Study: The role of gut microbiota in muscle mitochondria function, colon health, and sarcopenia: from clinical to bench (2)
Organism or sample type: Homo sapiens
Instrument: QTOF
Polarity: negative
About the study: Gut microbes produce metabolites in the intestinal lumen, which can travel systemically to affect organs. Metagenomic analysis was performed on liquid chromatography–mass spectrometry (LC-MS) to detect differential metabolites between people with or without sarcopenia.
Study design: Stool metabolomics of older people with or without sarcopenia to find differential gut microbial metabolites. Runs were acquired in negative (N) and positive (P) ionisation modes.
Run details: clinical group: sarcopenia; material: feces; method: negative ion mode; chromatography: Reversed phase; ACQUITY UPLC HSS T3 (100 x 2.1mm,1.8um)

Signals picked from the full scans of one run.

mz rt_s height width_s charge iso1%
399.219 419 5.0e2 4 - -
175.051 419 8.6e2 4 - -
135.895 420 3.7e2 13 - -
316.636 420 3.5e2 5 - -
393.228 420 2.9e2 6 - -
259.123 420 3.7e2 2 - -
299.141 421 1.2e3 3 - -
263.165 421 7.8e2 3 - -
323.186 421 5.5e2 3 - -
361.189 421 3.8e2 6 - -
257.175 422 6.1e2 3 - -
405.264 422 5.5e2 3 - -
393.276 422 4.6e2 55 - -
385.238 423 5.0e2 2 - -
485.307 423 2.6e2 5 - -
269.175 424 2.5e2 2 - -
410.230 424 8.4e2 3 - -
313.238 424 7.5e2 6 - -
427.262 424 6.8e2 4 - -
407.279 425 9.5e2 3 - -
449.325 425 3.9e2 3 - -
316.636 425 3.2e2 2 - -
512.326 426 2.6e2 3 - -
155.144 427 7.0e2 37 - -
211.000 427 3.4e2 10 - -
243.789 427 2.6e2 2 - -
270.973 427 2.5e2 6 - -
101.002 427 3.1e2 4 - -
437.252 427 2.7e2 6 - -
327.216 428 3.5e2 3 - -
514.338 428 3.4e2 6 - -
417.264 428 9.3e2 3 - -
511.362 428 6.3e2 9 - -
210.949 428 5.0e2 10 - -
201.025 428 5.0e2 41 - -
487.319 428 4.6e2 13 - -
448.306 429 1.3e3 3 1 30
192.958 429 7.8e2 14 - -
593.332 429 3.8e2 2 - -
512.143 429 3.6e2 2 - -
199.902 429 2.7e2 3 - -
520.908 430 4.3e2 18 - -
356.171 431 6.4e2 4 - -
172.883 431 4.0e2 10 - -
236.104 431 3.0e2 3 - -
194.956 431 2.9e2 5 - -
537.287 432 4.9e2 3 - -
496.334 432 3.3e2 7 - -
529.865 432 2.6e2 7 - -
533.358 432 1.0e3 3 - -
485.309 432 2.9e2 3 - -
267.123 433 1.2e3 3 - -
485.255 433 9.6e2 3 1 36
476.260 433 5.2e2 2 - -
783.573 433 5.2e2 2 - -
537.229 433 4.7e2 4 - -
509.217 433 4.3e2 3 - -
469.313 433 4.3e2 57 - -
393.227 433 4.1e2 11 - -
449.240 433 3.8e2 2 - -
463.269 433 2.7e2 3 - -
550.110 433 1.2e3 4 1 28
545.321 433 1.1e3 4 1 38
474.246 433 9.4e2 3 - -
509.310 433 8.4e2 30 - -
571.177 433 4.9e2 3 - -
514.338 433 3.4e2 2 - -
472.275 433 3.4e2 2 - -
395.243 433 3.3e2 3 - -
553.207 433 3.0e2 2 - -
423.274 434 6.1e2 23 - -
447.226 434 5.0e2 2 - -
507.295 434 3.3e2 6 - -
257.176 434 3.1e2 3 - -
341.269 434 5.5e2 2 - -
197.962 434 2.5e2 3 - -
407.279 435 1.3e3 3 - -
422.100 435 5.5e2 3 - -
443.255 435 4.9e2 2 - -
439.268 435 4.1e2 18 - -
470.274 435 3.9e2 2 - -
381.171 435 7.4e2 7 - -
173.013 435 3.7e2 29 - -
425.288 436 3.9e2 7 - -
482.285 436 3.7e2 2 - -
549.287 436 3.3e2 4 - -
193.815 436 3.2e2 5 - -
221.155 436 2.9e2 2 - -
172.883 437 4.6e2 11 - -
535.271 437 4.4e2 6 - -
634.888 437 2.7e2 4 - -
467.276 439 4.7e2 14 - -
119.947 439 3.2e2 6 - -
223.840 439 3.1e2 6 - -
222.952 439 1.2e3 102 - -
141.017 439 8.4e2 28 - -
523.362 439 4.0e2 24 - -
311.222 439 3.5e2 3 - -
393.276 439 3.2e2 8 - -
426.277 440 6.8e2 2 - -
319.190 440 1.0e3 3 - -
450.321 440 8.2e2 3 - -
453.293 440 4.7e2 2 - -
211.946 442 5.8e2 12 - -
145.865 442 4.2e2 22 - -
387.253 442 9.6e2 4 - -
210.949 442 6.0e2 10 - -
245.895 443 8.7e2 12 - -
441.284 443 4.1e2 10 - -
425.289 443 3.1e2 3 - -
197.905 443 7.4e2 14 - -
281.248 443 4.0e2 32 - -
541.318 444 3.9e2 6 - -
482.286 444 1.1e3 3 1 45
447.310 444 3.5e2 5 - -
301.129 445 3.4e2 13 - -
439.269 445 3.1e2 7 - -
463.268 445 3.0e2 8 - -
311.222 445 2.6e2 5 - -
528.316 446 5.2e2 6 - -
499.916 446 3.1e2 9 - -
193.816 446 3.0e2 8 - -
768.861 446 2.6e2 4 - -
487.271 446 7.3e2 4 1 44
511.234 447 9.5e2 5 - -
467.297 447 4.5e2 31 - -
474.291 447 4.0e2 3 - -
541.372 447 2.4e2 4 - -
491.209 447 1.2e3 3 - -
806.561 447 7.5e2 3 - -
497.346 447 4.1e2 20 - -
576.189 447 2.7e2 2 - -
514.293 447 2.6e2 4 - -
493.313 448 8.6e2 41 1 33
539.355 448 5.6e2 28 - -
884.517 448 4.7e2 2 - -
558.325 448 3.4e2 9 - -
556.348 448 3.4e2 3 - -
473.287 448 1.0e3 11 - -
607.455 448 3.8e2 3 - -
137.892 448 2.8e2 3 - -
525.249 449 4.0e2 4 - -
145.865 449 3.4e2 4 - -
552.247 449 4.3e2 9 - -
195.933 450 4.8e2 2 - -
451.216 451 4.7e2 5 - -
172.883 451 3.8e2 3 - -
524.311 451 3.7e2 6 - -
496.334 451 3.4e2 10 - -
197.962 452 3.5e2 18 - -
423.273 452 3.0e2 3 - -
573.194 452 6.2e2 5 - -
884.516 452 4.7e2 2 - -
955.968 452 4.5e2 294 - -
556.119 453 7.6e2 5 - -
555.221 453 6.0e2 5 - -
512.280 453 5.0e2 13 - -
454.235 453 3.4e2 4 - -
491.299 453 2.9e2 7 - -
531.201 453 2.8e2 2 - -
516.149 453 7.7e2 4 1 34
539.244 453 5.3e2 10 - -
483.241 453 5.2e2 5 - -
621.470 453 3.5e2 3 - -
576.187 453 3.3e2 2 - -
513.287 454 1.1e3 11 1 36
465.286 454 5.7e2 20 - -
549.275 454 4.5e2 9 - -
766.535 454 8.5e2 2 - -
472.312 454 3.9e2 2 - -
474.292 454 3.3e2 4 - -
528.203 454 2.8e2 6 - -
488.236 455 8.2e2 3 - -
412.218 455 5.4e2 2 - -
195.773 455 3.1e2 3 - -
511.271 455 1.4e3 6 - -
436.335 455 9.2e2 3 - -
434.265 455 7.9e2 3 - -
499.328 455 5.1e2 3 - -
195.139 456 5.7e2 2 - -
441.284 456 4.2e2 7 - -
194.927 456 3.8e2 7 - -
210.949 456 3.8e2 2 - -
198.907 456 3.2e2 5 - -
270.975 456 3.0e2 3 - -
311.222 456 2.4e2 3 - -
195.933 456 4.1e2 3 - -
281.247 457 3.3e2 4 - -
768.861 457 2.9e2 7 - -
345.210 458 4.4e2 3 - -
117.020 458 3.9e2 70 - -
224.826 458 3.3e2 4 - -
550.110 458 1.1e3 5 1 30
553.110 458 3.5e2 2 - -
423.273 458 3.3e2 6 - -
526.186 458 3.0e2 4 - -
447.227 459 1.3e3 4 1 40
509.219 459 9.0e2 4 - -
227.202 459 7.2e2 3 - -
137.892 459 4.3e2 9 - -
